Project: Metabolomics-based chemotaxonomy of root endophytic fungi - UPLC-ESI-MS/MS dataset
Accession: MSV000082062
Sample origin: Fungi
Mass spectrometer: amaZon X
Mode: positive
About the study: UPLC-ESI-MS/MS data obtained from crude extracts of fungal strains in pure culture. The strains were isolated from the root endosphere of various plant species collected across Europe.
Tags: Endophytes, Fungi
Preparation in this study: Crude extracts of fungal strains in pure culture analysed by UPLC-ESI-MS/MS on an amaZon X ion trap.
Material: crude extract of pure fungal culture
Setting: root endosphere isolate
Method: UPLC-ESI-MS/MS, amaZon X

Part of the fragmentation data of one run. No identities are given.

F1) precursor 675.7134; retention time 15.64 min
659.428 2
657.334 2
656.417 4
644.116 4
585.460 5
563.298 13
543.422 5
542.309 24
541.961 6
541.274 100
497.421 2
463.116 5
420.139 12
419.144 73
407.241 7
350.191 3
336.146 14
335.173 3
285.064 14
264.112 2
263.101 18
243.272 3

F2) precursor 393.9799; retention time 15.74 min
375.240 5
337.258 4
336.275 11
335.232 18
323.209 24
322.261 20
309.167 8
283.174 4
282.202 4
281.201 4
270.082 5
269.127 37
268.125 100
267.169 27
253.147 7
252.111 4
251.117 7
249.107 4
211.119 8
199.109 6
173.051 4
134.107 42

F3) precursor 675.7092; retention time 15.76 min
658.524 8
646.272 7
636.241 7
633.504 8
564.281 21
563.313 73
550.265 14
549.235 24
542.275 11
541.356 69
516.397 8
463.260 20
449.129 8
419.142 27
352.200 12
350.180 45
338.128 9
336.171 100
335.141 10
265.990 8
263.056 12
218.160 10

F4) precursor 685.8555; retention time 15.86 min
684.339 18
683.292 26
676.022 12
675.397 12
667.172 12
666.239 13
647.424 22
640.350 79
634.964 12
634.462 19
633.460 21
629.553 32
619.365 23
617.507 13
616.379 69
615.467 100
612.397 13
603.553 12
573.392 18
515.432 53
513.272 12
430.959 28

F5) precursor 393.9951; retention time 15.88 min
377.294 8
375.244 9
337.255 15
336.335 6
335.198 16
323.246 31
322.232 21
309.173 8
308.208 7
270.195 8
269.169 47
268.139 100
267.123 18
251.129 10
227.129 7
213.167 7
211.094 6
199.113 7
187.092 10
173.098 7
134.988 7
134.094 77

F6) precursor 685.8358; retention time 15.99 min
683.546 11
675.572 21
669.400 12
668.774 15
641.233 30
640.321 100
617.410 16
616.416 47
615.536 60
613.517 10
515.929 23
515.361 18
495.316 12
492.205 13
455.147 10
436.179 13
429.017 17
423.241 11
405.120 14
393.397 14
375.022 10
196.042 12

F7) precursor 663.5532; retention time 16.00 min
608.353 25
607.322 100
561.414 3
553.286 4
552.315 33
551.770 4
551.294 83
550.294 20
549.234 51
496.244 21
495.283 27
489.427 7
481.223 4
450.221 4
449.241 13
405.287 4
381.276 5
377.172 4
354.131 5
337.086 6
336.158 33
218.072 7

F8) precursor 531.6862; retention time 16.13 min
515.457 24
514.349 19
513.350 34
512.243 11
489.294 11
486.986 9
485.165 10
481.370 13
462.694 12
443.336 9
349.135 100
346.244 15
345.996 13
345.134 47
339.189 13
337.190 22
335.238 16
322.272 9
292.126 12
290.976 16
273.183 20
195.039 14

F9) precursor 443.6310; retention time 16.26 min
427.329 58
426.254 15
425.319 26
424.297 9
407.289 8
399.234 18
381.255 13
376.847 9
373.199 12
345.006 8
343.168 11
312.058 9
308.800 12
301.147 9
271.173 10
271.013 8
261.104 100
254.991 10
226.894 26
189.059 8
175.133 10
159.209 8

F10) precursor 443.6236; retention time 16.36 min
428.993 9
427.312 12
426.354 13
425.279 12
425.032 10
403.087 9
401.207 14
400.130 10
399.262 14
398.145 9
397.248 9
343.267 9
338.091 10
331.112 8
308.808 25
307.154 11
306.779 32
299.328 14
261.077 100
239.116 8
233.991 8
226.833 24

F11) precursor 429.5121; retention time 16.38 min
412.352 9
411.286 39
410.216 10
401.340 35
386.992 9
371.333 9
362.752 25
311.297 24
301.137 9
261.031 21
229.055 11
226.872 23
219.025 11
215.128 11
205.100 31
191.121 12
166.034 12
165.059 100
163.141 16
158.913 9
149.013 11
140.053 8

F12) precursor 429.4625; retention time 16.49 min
427.308 35
413.139 22
411.321 54
410.353 41
409.267 30
402.163 12
401.336 26
387.153 28
384.918 15
379.085 13
364.347 11
362.737 43
329.209 16
315.202 19
311.242 73
309.278 34
288.010 15
261.052 100
243.116 20
226.848 26
165.108 29
163.174 25
